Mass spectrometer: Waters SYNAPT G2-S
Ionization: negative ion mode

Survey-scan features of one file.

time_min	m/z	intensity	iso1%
1.07	330.081	1.1e4	16
1.09	260.022	1.4e5	8
1.11	317.050	9.1e3	-
1.13	269.124	1.1e5	-
1.13	174.077	1.1e4	-
1.13	117.019	7.6e3	-
1.13	319.065	6.2e3	13
1.13	581.167	6.2e3	34
1.15	481.066	9.5e3	17
1.17	263.022	5.9e4	9
1.17	303.028	4.4e4	10
1.17	250.057	6.8e3	-
1.17	179.046	6.7e3	-
1.20	381.011	7.6e4	10
1.20	192.981	1.9e4	-
1.20	204.981	1.5e4	8
1.20	301.055	1.1e4	-
1.20	507.130	6.4e3	-
1.22	244.998	9.0e4	4
1.22	440.080	8.7e3	-
1.24	265.118	8.0e4	12
1.24	205.035	7.7e3	-
1.25	565.075	2.3e4	22
1.25	173.009	1.3e4	6
1.27	161.045	4.3e4	5
1.27	218.996	3.6e4	7
1.27	200.002	1.8e4	-
1.27	280.997	1.5e4	-
1.27	281.991	1.4e4	9
1.27	129.019	1.0e4	-
1.27	143.035	6.6e3	-
1.27	227.067	6.2e3	-
1.29	424.035	2.4e5	-
1.29	324.071	3.3e4	12
1.29	258.991	6.6e3	13
1.35	328.044	7.0e4	11
1.35	267.072	1.5e4	-
1.35	174.077	1.4e4	-
1.37	188.002	2.1e5	5
1.39	204.981	4.3e5	5
1.39	125.024	3.6e4	6
1.40	319.065	1.1e5	10
1.40	234.991	3.6e4	-
1.40	252.054	7.4e3	-
1.42	358.076	2.0e4	-
1.44	215.103	8.1e4	9
1.44	413.106	1.4e4	21
1.44	173.093	9.6e3	-
1.45	395.026	6.3e4	11
1.45	182.046	3.8e4	-
1.45	138.056	2.1e4	-
1.45	263.022	1.1e4	-
1.45	417.008	7.4e3	13
1.45	432.981	5.9e3	-
1.47	216.087	8.5e3	10
1.47	174.077	7.2e3	-
1.50	204.981	1.1e5	5
1.50	194.049	2.2e4	10
1.50	125.024	1.1e4	-
1.52	463.105	1.1e5	15
1.52	329.086	1.2e4	-
1.52	237.090	1.0e4	-
1.52	277.998	7.1e3	-
1.53	258.991	2.8e5	8
1.53	230.114	2.9e4	9
1.53	277.001	2.6e4	9
1.53	215.001	1.1e4	11
1.53	187.007	1.1e4	12
1.53	187.108	1.0e4	-
1.53	280.972	8.8e3	17
1.53	296.946	7.6e3	9
1.53	289.055	7.3e3	-
1.53	490.109	6.2e3	-
1.55	142.051	9.3e3	-
1.57	268.049	1.5e4	-
1.59	238.020	8.0e3	10
1.59	220.976	7.7e3	-
1.60	211.037	1.9e4	-
1.60	374.075	1.2e4	-
1.60	246.991	1.2e4	-
1.60	252.054	1.0e4	-
1.60	338.089	9.7e3	-
1.60	315.070	9.1e3	-
1.62	202.072	9.1e4	-
1.62	336.070	3.2e4	-
1.64	147.066	2.1e4	-
1.64	267.072	5.8e3	16
1.65	218.996	9.6e4	7
1.65	131.035	2.0e4	-
1.65	417.112	1.7e4	-
1.65	264.054	1.6e4	9
1.65	111.009	1.5e4	4
1.65	205.035	1.5e4	-
1.65	270.108	1.0e4	-
1.65	139.040	7.4e3	-
1.65	288.119	6.6e3	-
1.65	253.082	6.1e3	-
1.68	215.103	7.6e4	-
1.68	309.115	1.2e4	-
1.68	173.093	1.1e4	-
1.70	301.055	9.8e5	9
1.70	381.011	2.9e5	10
1.70	203.002	5.6e4	-
1.70	204.981	3.7e4	6
1.70	331.065	2.5e4	13
1.70	227.997	2.3e4	-
1.70	125.024	2.0e4	-
1.70	604.119	1.7e4	23
1.70	175.025	1.5e4	-
1.70	248.970	7.8e3	-
1.70	191.056	5.8e3	-
1.72	340.102	4.2e4	-
1.72	411.106	1.2e4	-
1.72	283.140	7.6e3	-
1.73	288.054	1.8e4	16
1.73	249.061	1.2e4	-
1.73	305.080	1.1e4	-
1.73	167.035	7.6e3	-
1.75	380.060	4.8e5	13
1.75	263.022	2.0e5	8
1.75	477.121	3.3e4	18
1.75	113.024	2.6e4	4
1.75	246.991	1.7e4	-
1.75	204.030	1.4e4	-
1.75	230.996	8.3e3	-
1.75	294.064	7.3e3	-
1.75	306.064	6.9e3	-
1.77	507.132	2.1e5	-
1.77	229.119	3.9e4	-
1.77	220.976	3.3e4	-
1.77	317.050	2.9e4	-
1.77	183.030	1.8e4	-
1.77	188.093	1.6e4	8
1.77	247.028	9.7e3	-
1.77	139.040	6.9e3	-
1.79	365.016	1.5e5	10
1.79	161.045	6.0e4	-
1.79	274.002	5.6e4	-
1.79	401.106	2.8e4	-
1.79	188.986	2.3e4	-
1.79	248.005	2.1e4	-
1.79	477.085	2.1e4	-
1.79	220.064	1.8e4	-
1.79	259.129	1.5e4	-
1.79	337.027	8.8e3	-
1.79	101.024	8.7e3	-
1.79	285.061	7.1e3	20
1.79	413.106	6.6e3	-
1.79	290.033	6.3e3	-
1.79	164.071	6.2e3	-
1.80	295.129	1.4e5	-
1.80	206.997	4.4e4	-
1.80	244.028	4.0e4	-
1.80	144.066	1.9e4	-
1.80	225.088	1.8e4	-
1.80	277.038	8.0e3	-
1.80	271.129	6.7e3	-
1.80	449.090	6.4e3	-
1.80	409.078	5.8e3	-
1.82	357.081	2.0e5	-
1.82	232.976	1.9e5	6
1.82	263.076	4.2e4	10
1.82	324.092	4.1e4	10
1.82	255.050	3.8e4	-
1.82	137.024	1.8e4	-
1.82	279.108	8.9e3	-
1.82	179.035	8.3e3	-
1.82	258.043	6.4e3	-
1.82	395.062	6.2e3	-
1.84	233.012	1.4e5	7
1.84	218.103	1.2e5	-
1.84	315.071	1.1e5	11
1.84	218.997	9.6e4	-
1.84	153.019	3.8e4	6
1.84	249.007	2.2e4	-
1.84	277.002	1.4e4	10
1.84	227.997	9.8e3	-
1.84	165.032	9.2e3	-
1.84	153.055	9.2e3	-
1.84	262.986	8.1e3	-
1.84	197.045	7.5e3	-
1.87	261.007	1.1e6	7
1.87	246.991	9.4e5	-
1.87	167.035	1.3e5	-
1.87	203.002	4.0e4	-
1.87	152.011	2.5e4	-
1.87	303.071	2.4e4	12
1.87	123.045	2.0e4	-
1.87	208.064	1.5e4	-
1.87	305.032	8.3e3	-
1.88	217.017	6.3e5	6
1.88	308.079	4.8e4	-
1.88	137.061	3.1e4	8
1.88	395.026	6.3e3	-
1.88	214.965	6.2e3	-
1.90	230.996	2.8e6	7
1.90	204.981	1.5e6	5
1.90	151.040	1.6e5	6
1.90	125.024	1.2e5	5
1.90	160.040	6.9e4	-
1.90	204.030	5.5e4	-
1.90	123.008	1.2e4	-
1.90	187.007	1.0e4	-
1.90	107.050	7.7e3	-
1.92	258.991	8.1e4	9
1.92	216.981	4.4e4	-
1.92	272.059	3.5e4	-
1.92	202.017	2.6e4	-
1.92	409.078	2.4e4	-
1.92	302.032	2.1e4	12
1.92	276.054	2.1e4	-
1.92	179.034	1.1e4	-
1.92	274.038	7.5e3	-
1.92	270.007	6.6e3	-
1.93	152.035	6.2e3	-
1.93	369.080	6.0e3	-
1.95	188.986	3.3e6	5
1.95	109.029	3.9e5	4
1.95	315.071	2.4e4	-
1.95	238.075	1.8e4	-
1.95	455.065	6.6e3	-
1.97	181.050	2.8e4	10
1.97	187.007	1.6e4	7
1.97	304.048	1.1e4	-
1.97	371.096	1.1e4	-
1.97	264.090	6.5e3	-
1.99	274.092	1.4e4	-
1.99	330.031	9.8e3	-
1.99	509.035	8.0e3	-
1.99	228.033	7.3e3	-
1.99	218.996	7.1e3	-
1.99	593.145	6.9e3	-
1.99	399.091	6.6e3	-
2.00	279.101	1.5e5	-
2.00	144.045	5.0e4	9
2.00	324.071	2.9e4	16
2.00	227.996	2.6e4	-
2.00	303.016	2.4e4	10
2.00	223.061	1.6e4	-
2.00	414.137	1.5e4	-
2.00	372.091	1.5e4	-
2.00	188.035	1.3e4	-
2.00	335.133	1.0e4	15
2.00	306.101	8.0e3	-
2.00	305.032	7.3e3	-
2.00	148.040	5.8e3	-
2.02	433.111	5.8e4	18
2.02	230.012	1.4e4	-
2.02	301.055	1.4e4	-
2.02	379.031	1.2e4	-
2.02	137.024	7.9e3	-
2.02	380.060	6.7e3	20
2.02	215.996	6.5e3	13
2.05	261.006	1.7e5	8
2.05	247.027	9.8e4	9
2.05	163.040	7.2e4	9
2.05	285.060	4.5e4	11
2.05	278.105	1.8e4	-
2.05	212.002	1.3e4	-
2.05	119.050	1.1e4	-
2.05	167.071	9.9e3	-
2.05	621.104	8.7e3	28
2.05	244.992	7.0e3	-
2.05	156.066	5.9e3	-
2.07	172.991	1.2e6	5
2.07	273.006	4.5e5	8
2.07	193.050	9.8e4	8
2.07	242.048	2.1e4	-
2.07	113.024	1.2e4	7
2.07	134.037	1.1e4	-
2.07	178.026	9.1e3	-
2.07	497.071	6.6e3	-
2.08	204.981	2.4e5	5
2.08	336.070	1.7e5	13
2.08	275.022	1.3e5	9
2.08	258.991	1.0e5	8
2.08	272.059	6.5e4	-
2.08	160.040	3.8e4	-
2.08	179.034	2.4e4	9
2.08	125.024	2.0e4	5
2.08	175.024	1.7e4	-
2.08	233.012	1.5e4	-
2.08	293.014	1.3e4	12
2.08	333.027	1.1e4	-
2.08	270.990	1.1e4	-
2.08	135.045	9.0e3	11
2.08	292.084	8.9e3	-
2.08	623.119	8.0e3	27
2.10	188.986	8.4e5	5
2.10	109.029	9.0e4	5
2.10	609.139	1.7e4	24
2.10	341.086	1.3e4	18
2.10	293.122	1.1e4	11
2.10	525.029	8.8e3	23
2.10	364.014	6.7e3	-
2.12	175.061	3.8e4	-
2.12	313.085	3.4e4	-
2.12	158.082	2.8e4	8
2.12	162.056	7.4e3	-
2.12	206.045	7.1e3	-
2.13	245.012	4.9e6	8
2.13	165.055	1.1e5	7
2.13	239.996	5.1e4	9
2.13	203.001	3.5e4	7
2.13	121.066	2.1e4	-
2.13	513.010	2.0e4	-
2.13	455.065	1.5e4	20
2.13	119.050	6.3e3	-
2.13	153.019	6.2e3	-
2.15	261.006	6.4e4	8
2.15	294.100	4.5e4	-
2.15	433.110	2.5e4	11
2.15	269.066	1.4e4	-
2.15	218.996	8.6e3	-
2.17	252.087	3.2e4	-
2.17	281.113	8.7e3	-
2.17	480.000	6.3e3	18
2.19	212.002	2.3e6	7
2.19	242.996	5.9e4	8
2.19	305.068	5.8e4	11
2.19	387.163	5.7e4	15
2.19	215.001	3.2e4	9
2.19	600.170	1.1e4	32
2.20	308.097	4.2e4	12
2.20	132.045	1.3e4	9
2.20	446.990	1.2e4	19
2.20	158.082	1.1e4	-
2.20	403.194	9.7e3	-
2.20	676.090	9.4e3	-
2.20	309.079	6.1e3	-
2.20	159.066	5.8e3	-
2.23	273.006	5.4e4	10
2.23	193.050	1.2e4	-
2.23	261.087	1.1e4	-
2.23	341.086	8.6e3	-
2.23	485.108	8.2e3	-
2.23	246.991	7.3e3	-
2.23	301.037	7.0e3	-
2.23	363.164	6.3e3	-
2.25	338.086	1.8e5	12
2.25	677.177	4.1e4	-
2.25	401.153	4.0e4	-
2.25	389.179	6.3e3	-
2.27	172.991	1.7e5	5
2.27	431.189	1.0e4	-
2.28	242.012	1.3e5	9
2.28	364.138	6.0e4	-
2.28	269.113	5.6e4	-
2.28	162.056	3.8e4	8
2.28	399.163	3.0e4	19
2.28	287.123	1.1e4	-
2.28	286.128	7.1e3	-
2.30	178.050	5.8e5	7
2.30	429.079	3.0e5	17
2.30	404.189	2.2e5	16
2.30	253.050	1.3e5	12
2.30	134.061	1.1e5	7
2.30	319.138	8.3e4	13
2.30	287.022	5.1e4	10
2.30	175.024	2.4e4	5
2.30	222.080	2.1e4	-
2.30	835.277	1.9e4	-
2.30	353.031	1.4e4	17
2.30	415.158	1.3e4	22
2.30	113.024	1.1e4	-
2.30	254.103	7.2e3	-
2.32	289.037	1.2e4	-
2.32	642.086	8.0e3	29
2.33	295.128	3.8e5	12
2.33	401.179	6.4e4	18
2.33	332.079	4.9e4	12
2.33	273.091	6.3e3	19
2.35	387.163	4.1e4	-
2.35	459.090	3.6e4	20
2.35	164.072	1.5e4	-
2.35	129.055	1.2e4	-
2.35	283.060	1.1e4	-
2.35	236.058	9.7e3	10
2.37	348.085	3.5e5	10
2.37	708.121	3.0e4	32
2.37	495.115	2.8e4	-
2.37	741.131	1.5e4	-
2.37	593.081	6.6e3	29
2.39	371.132	9.8e4	15
2.39	213.076	1.2e4	-
2.39	447.152	1.0e4	-
2.41	404.190	4.0e5	15
2.41	617.196	2.6e4	-
2.41	337.037	1.6e4	16
2.41	256.064	1.3e4	-
2.41	403.194	1.1e4	-
2.41	483.093	1.0e4	27
2.41	625.135	9.0e3	-
2.43	301.139	9.6e3	-
2.43	347.133	9.0e3	12
2.43	415.158	6.9e3	24
2.43	259.027	6.8e3	-
2.45	180.066	8.2e3	-
2.45	132.030	7.2e3	-
2.47	250.071	3.0e4	-
